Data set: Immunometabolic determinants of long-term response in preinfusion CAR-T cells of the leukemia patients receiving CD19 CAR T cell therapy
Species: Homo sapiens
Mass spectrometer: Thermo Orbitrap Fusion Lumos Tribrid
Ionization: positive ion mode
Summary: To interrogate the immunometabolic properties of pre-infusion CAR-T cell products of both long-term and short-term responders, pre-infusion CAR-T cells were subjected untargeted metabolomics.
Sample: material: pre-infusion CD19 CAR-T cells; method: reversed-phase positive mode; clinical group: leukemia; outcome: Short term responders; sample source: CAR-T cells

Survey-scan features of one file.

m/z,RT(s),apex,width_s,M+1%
787.0861,271,1.9e5,3,-
441.0875,271,1.8e5,4,-
348.1242,271,1.8e5,4,-
146.0601,271,1.7e5,2,-
144.0808,271,1.7e5,3,-
326.1298,271,1.6e5,3,-
205.0971,271,1.1e6,3,14
135.0746,271,8.7e5,3,-
549.4000,271,7.8e5,4,-
106.0764,271,7.3e5,3,-
117.0641,271,6.8e5,3,-
830.4322,271,5.4e5,4,68
623.2015,271,4.4e5,3,-
223.0490,271,4.3e5,4,-
517.1705,271,3.8e5,4,-
153.0853,271,3.5e5,3,-
996.7168,271,3.0e5,4,-
137.0460,271,2.9e5,5,-
623.3269,271,2.8e5,3,-
996.1147,271,2.7e5,4,-
593.9069,271,2.3e5,2,-
381.0648,271,2.3e5,5,-
717.9470,271,1.8e5,3,-
532.1345,271,1.8e5,4,-
918.0990,271,1.5e5,3,114
711.8003,272,6.8e5,3,-
622.9510,272,4.2e5,4,63
830.2638,272,4.1e5,4,101
623.0769,272,4.0e5,3,-
714.0782,272,3.6e5,6,-
227.1755,272,2.8e5,3,-
996.5145,272,2.7e5,4,-
714.2215,272,2.5e5,5,-
830.0955,272,2.0e5,6,-
717.8032,272,2.0e5,6,-
717.6588,272,1.8e5,3,-
837.2663,272,1.7e5,4,56
365.0924,272,5.6e5,6,-
999.1050,272,2.7e5,7,-
152.1070,272,2.7e5,4,-
832.9235,272,2.5e5,8,-
787.2294,272,2.3e5,5,-
833.0895,272,2.2e5,3,-
999.3063,272,1.7e5,7,-
539.1531,272,1.7e5,4,-
1062.9390,273,4.0e5,3,118
371.1111,273,2.5e5,4,-
1248.6264,273,2.0e5,9,-
219.0311,273,1.9e5,9,-
677.8882,273,3.5e5,2,64
387.0743,274,1.6e5,6,-
305.1571,274,5.2e5,2,-
328.2329,274,3.9e5,3,-
230.0982,275,1.5e6,3,9
209.1134,275,5.9e5,3,-
207.1130,275,6.9e5,4,-
162.1106,275,5.1e5,4,-
713.9354,275,4.4e5,9,-
998.9045,275,3.0e5,8,-
104.0575,275,2.5e5,5,-
231.1704,275,1.9e5,3,-
713.6496,276,1.3e6,4,-
713.3632,276,1.2e6,4,-
998.7053,276,5.5e5,3,-
713.0766,276,5.0e5,5,-
1247.6274,276,4.3e5,5,-
831.7544,276,4.3e5,6,-
624.4438,276,3.5e5,4,-
1248.1283,276,3.2e5,4,-
624.3187,276,3.0e5,4,40
169.9772,276,2.3e5,83,-
624.5692,276,2.3e5,4,-
1248.3768,276,2.2e5,9,-
709.5112,276,2.1e5,4,-
624.1933,276,1.7e5,5,98
713.5063,277,1.4e6,4,-
832.0889,277,1.3e6,7,76
713.2200,277,1.1e6,6,-
831.9218,277,8.6e5,7,155
713.7925,277,6.8e5,6,-
998.3042,277,5.2e5,6,-
998.5044,277,5.0e5,8,-
998.1035,277,3.8e5,7,-
178.2861,277,2.4e5,4,-
538.7813,277,2.2e5,3,-
314.1811,277,4.4e5,3,-
297.1545,277,2.6e5,3,-
489.6159,278,1.8e5,3,99
114.0912,278,4.5e5,3,-
131.1178,280,1.2e6,7,-
209.1383,280,2.9e5,3,-
182.1088,281,5.7e5,3,16
136.1030,281,3.1e5,3,-
709.3680,281,2.7e5,3,-
620.9484,281,2.2e5,4,-
827.4277,281,2.0e5,8,-
709.5111,281,4.9e5,3,-
621.0732,281,2.4e5,3,-
218.1006,281,2.2e5,3,-
993.3096,281,1.8e5,3,-
827.2601,281,1.7e5,3,147
992.7114,281,1.6e5,4,-
992.9115,281,1.6e5,4,-
620.8228,281,1.5e5,3,-
709.2243,281,1.5e5,7,-
168.1470,282,3.0e5,3,-
344.2280,283,1.4e6,3,16
327.2015,283,6.7e5,3,16
188.0931,283,7.4e5,3,-
141.0910,285,2.0e5,14,-
157.0859,285,1.6e5,22,-
131.1178,286,1.1e6,20,-
358.2073,286,5.3e5,3,-
143.9969,286,2.1e5,64,-
341.1805,286,1.5e5,3,-
131.1623,287,6.2e5,5,-
246.1701,287,3.1e5,3,-
372.1865,288,2.7e5,3,-
150.0914,289,7.0e5,18,-
360.0610,290,6.0e5,3,10
174.1488,290,5.7e5,5,10
371.2276,290,4.4e5,3,16
111.0552,290,2.3e5,85,-
343.0342,291,5.4e5,3,16
365.0162,291,3.5e5,3,13
402.2334,293,4.4e5,3,-
113.1073,295,4.0e5,20,-
416.2128,296,2.9e5,3,24
814.4414,296,2.2e5,3,95
543.2971,296,2.2e5,3,93
432.2803,297,1.4e6,3,22
125.9862,297,6.3e5,66,-
124.0757,297,3.4e5,8,-
415.2539,297,2.4e5,3,-
340.2595,297,3.2e5,3,15
220.1333,297,2.5e5,4,-
180.0656,297,2.0e5,4,-
195.0993,298,1.9e5,7,-
446.2597,299,4.5e5,3,18
125.0597,299,3.3e5,5,-
223.0978,299,1.6e5,3,-
215.1256,301,1.7e5,6,-
476.3066,302,1.2e6,3,24
204.1230,302,1.7e5,9,-
459.2800,302,1.6e5,3,-
131.1178,302,1.0e6,6,-
460.2392,302,2.4e5,3,-
202.1801,304,1.6e5,4,-
149.0234,304,1.7e5,14,-
267.1205,304,1.5e5,9,-
649.3596,305,3.9e5,3,75
490.2860,305,3.2e5,3,23
202.2165,306,1.9e5,4,-
186.1490,306,1.8e5,6,-
113.1072,306,4.1e5,7,-
520.3329,307,1.4e6,3,24
291.1535,307,2.4e5,3,-
504.2653,309,3.6e5,3,19
736.3915,309,6.5e5,3,78
216.1958,309,5.4e5,4,16
261.1428,309,2.6e5,3,-
183.1017,311,4.4e5,6,-
534.3122,311,2.8e5,3,27
202.2165,311,4.2e5,4,-
123.0804,311,3.4e5,11,-
1102.1566,311,1.6e5,2,160
131.1178,312,1.0e6,10,-
453.3437,312,5.5e5,3,23
267.1205,312,1.7e5,4,-
240.1807,312,1.3e6,3,9
564.3591,312,9.9e5,3,32
113.1072,312,4.0e5,27,-
223.1541,312,2.3e5,4,-
123.0403,312,1.6e5,84,-
116.1069,313,3.7e5,9,-
712.2240,313,3.0e5,3,-
711.9364,313,2.5e5,4,-
170.1175,313,2.3e5,3,-
711.8639,313,1.9e5,5,-
996.2060,313,1.7e5,4,-
1106.8946,313,1.6e5,6,150
766.7012,313,4.1e5,3,-
830.5079,313,4.0e5,4,-
905.9171,313,3.8e5,2,-
830.5920,313,3.7e5,3,-
712.0794,313,3.5e5,4,-
766.8542,313,3.1e5,4,-
290.1600,313,2.8e5,4,-
766.6232,313,2.7e5,4,-
767.0085,313,2.4e5,2,-
766.5453,313,2.4e5,3,-
830.6748,313,2.2e5,6,-
906.0991,313,2.0e5,3,-
996.5080,313,2.0e5,4,-
744.7718,313,1.7e5,5,-
1023.5562,313,1.6e5,3,-
779.4282,314,1.5e6,5,-
714.4768,314,8.4e5,4,71
779.8833,314,7.9e5,4,-
766.9321,314,3.7e5,3,-
857.8722,314,3.6e5,3,-
548.2917,314,3.4e5,3,-
830.3414,314,3.2e5,3,58
712.0080,314,3.2e5,3,-
906.1904,314,2.6e5,3,-
295.1154,314,2.5e5,3,-
818.9476,314,2.4e5,4,-
906.0079,314,2.3e5,4,-
905.8268,314,2.2e5,3,-
819.2473,314,2.1e5,2,-
909.8297,314,2.1e5,3,-
659.5946,314,1.9e5,5,-
996.4062,314,1.9e5,3,-
857.3702,314,1.4e6,4,-
779.7925,314,1.2e6,4,-
857.2701,314,1.2e6,4,53
1071.5855,314,8.5e5,4,-
1071.3348,314,8.4e5,4,71
952.8553,314,7.8e5,4,-
857.1694,314,7.3e5,4,146
1071.4600,314,7.2e5,4,-
952.2986,314,7.0e5,4,193
769.3348,314,6.3e5,3,-
779.2458,314,5.8e5,3,-
705.0567,314,5.2e5,4,-
705.1397,314,5.0e5,4,66
779.9747,314,4.9e5,3,-
1224.5249,314,4.8e5,3,-
769.0612,314,4.5e5,4,-
769.1517,314,4.3e5,4,-
715.0611,314,4.3e5,5,-
659.7483,314,4.2e5,4,-
1224.6686,314,4.2e5,4,-
1224.3821,314,4.1e5,4,-
769.5158,314,4.0e5,3,-
780.0660,314,3.9e5,3,-
766.7775,314,3.9e5,5,-
952.1868,314,3.4e5,3,53
1224.2377,314,3.3e5,3,-
714.3932,314,3.3e5,4,-
1072.0864,314,3.3e5,3,-
659.9798,314,3.2e5,3,-
857.0697,314,3.2e5,4,43
659.6714,314,3.2e5,3,-
819.0477,314,3.0e5,4,-
715.1446,314,2.9e5,4,-
1071.9619,314,2.9e5,5,-
659.9023,314,2.9e5,4,-
1224.0955,314,2.8e5,4,47
1107.0057,314,2.7e5,5,-
830.4244,314,2.6e5,4,-
1224.8103,314,2.6e5,4,-
780.1566,314,2.4e5,3,-
996.6075,314,2.4e5,4,-
819.1480,314,2.3e5,4,-
845.8654,314,2.1e5,3,112
712.1507,314,1.9e5,4,-
1427.9400,314,1.9e5,5,182
906.2806,314,1.8e5,4,-
200.2010,314,1.7e5,4,-
714.7271,315,1.4e6,4,-
714.6437,315,1.4e6,4,-
952.5212,315,1.2e6,4,-
714.5598,315,1.2e6,4,80
779.3371,315,1.1e6,3,-
857.5706,315,1.0e6,4,-
952.4101,315,8.6e5,4,122
769.2428,315,5.4e5,3,-
1071.2093,315,4.1e5,3,183
769.4251,315,3.6e5,3,-
846.1661,315,3.4e5,3,-
659.8255,315,3.1e5,3,-
1071.0845,315,2.8e5,4,-
704.9728,315,2.7e5,5,169
846.0661,315,2.6e5,4,-
705.3908,315,2.4e5,4,-
123.1168,315,2.4e5,4,-
769.6088,315,2.0e5,3,-
578.3386,315,1.9e5,3,-
909.9406,315,1.9e5,5,-
940.1844,315,1.6e5,4,-
253.1413,315,1.5e5,5,-
705.2239,316,5.8e5,3,-
845.9660,316,3.1e5,5,-
857.9719,316,3.0e5,3,-
845.7646,316,2.4e5,3,-
1428.1071,316,1.8e5,4,222
910.1631,316,1.7e5,5,-
744.5897,316,1.7e5,3,-
939.9613,316,2.6e5,4,-
608.3857,317,7.3e5,3,31
390.0716,317,2.5e5,3,-
178.2839,317,2.3e5,4,-
373.0450,317,1.6e5,3,-
395.0270,317,1.5e5,3,-
232.1909,317,6.7e5,3,13
169.0859,318,8.9e5,5,10
269.1362,318,1.5e5,5,-
991.1876,318,2.9e5,3,-
167.0127,319,3.8e5,65,-
264.1596,319,2.9e5,3,-
932.8827,319,2.9e5,4,-
592.3181,319,2.4e5,3,25
1057.4656,319,2.3e5,4,-
1132.7838,319,2.3e5,3,-
881.2800,319,2.1e5,2,-
1057.0713,319,1.8e5,7,102
113.9636,319,6.3e5,33,-
1132.4980,319,2.7e5,3,-
991.0629,319,2.3e5,3,-
1132.6405,319,1.9e5,4,-
933.1776,319,1.9e5,6,-
881.1124,319,1.9e5,4,-
1219.9205,319,1.6e5,3,-
211.0943,320,2.5e5,4,-
933.0598,320,2.2e5,4,-
1057.1985,320,2.2e5,3,-
991.3750,320,2.1e5,5,-
453.3438,320,1.8e5,3,-
991.1250,320,1.8e5,7,-
622.3651,320,1.6e5,3,-
218.2114,320,1.2e6,3,-
652.4116,320,5.9e5,4,37
991.2495,320,2.5e5,4,-
1057.2651,320,2.1e5,6,-
881.1682,320,1.9e5,4,-
933.0020,320,1.7e5,5,-
991.5007,320,1.7e5,4,-
284.2068,321,1.0e6,3,15
566.4276,322,1.8e5,3,43
198.1277,323,2.1e5,3,-
636.3438,323,1.8e5,4,36
271.1154,323,1.6e5,7,-
131.1178,324,8.9e5,2,-
696.4379,324,2.9e5,3,37
357.2359,324,2.6e5,3,35
151.0353,324,1.7e5,65,-
213.1121,326,2.0e5,7,-
680.3699,327,1.5e5,3,-
253.1048,327,1.5e5,7,-
379.2490,328,2.2e5,3,34
131.1178,329,9.0e5,7,-
178.0864,329,1.9e5,5,-
341.1573,330,1.7e5,8,-
401.2621,331,2.4e5,3,27
271.1153,331,2.6e5,4,-
893.9763,332,1.6e5,4,-
218.2114,333,4.0e5,3,-
124.0869,333,1.6e5,4,-
423.2753,334,1.8e5,4,38
139.0753,335,4.3e5,5,-
1087.0319,335,2.3e5,3,-
1086.7816,335,1.8e5,3,86
167.0895,336,1.2e6,3,7
253.0642,336,6.9e5,3,-
213.1132,336,3.4e5,3,-
163.0946,336,2.8e5,2,-
191.0897,336,1.6e5,3,-
271.1520,336,2.2e5,3,-
445.2885,336,1.9e5,3,60
225.1133,337,2.3e5,3,-
329.1573,337,1.7e5,3,-
273.1675,337,1.6e5,4,-
113.1072,338,5.2e5,2,-
251.1854,338,2.0e5,2,-
155.0703,338,1.5e5,12,-
247.1078,340,1.2e6,4,-
165.0909,340,2.8e5,6,-
188.0707,340,2.8e5,3,-
109.0647,340,2.2e5,14,-
467.3015,340,1.6e5,3,-
118.0862,342,1.5e6,3,-
115.0865,342,4.0e5,3,-
111.0804,342,3.9e5,10,-
153.0910,342,3.9e5,15,-
171.1015,342,2.0e5,20,-
125.0960,342,1.7e5,17,-
113.9636,342,6.0e5,8,-
113.0709,343,8.2e5,6,-
126.1025,343,1.8e5,6,-
145.1336,344,2.0e5,150,-
129.1022,346,4.2e5,9,-
125.0363,346,2.9e5,9,-
125.0709,348,3.3e5,13,-
127.0865,351,9.6e5,11,-
129.1022,352,4.4e5,7,-
218.2115,352,1.9e5,2,-
115.0865,352,4.6e5,10,-
113.0709,353,1.2e6,12,-
116.0705,353,2.2e5,70,-
113.1072,354,6.2e5,16,6
129.1021,354,5.5e5,54,9
115.0865,354,5.3e5,2,7
125.0709,355,3.7e5,67,10
137.0708,355,1.5e5,18,-
127.0865,355,1.1e6,56,-
125.0363,355,3.0e5,83,-
178.2839,355,2.2e5,2,-
126.1025,356,3.9e5,5,-
113.0707,359,1.3e6,10,-
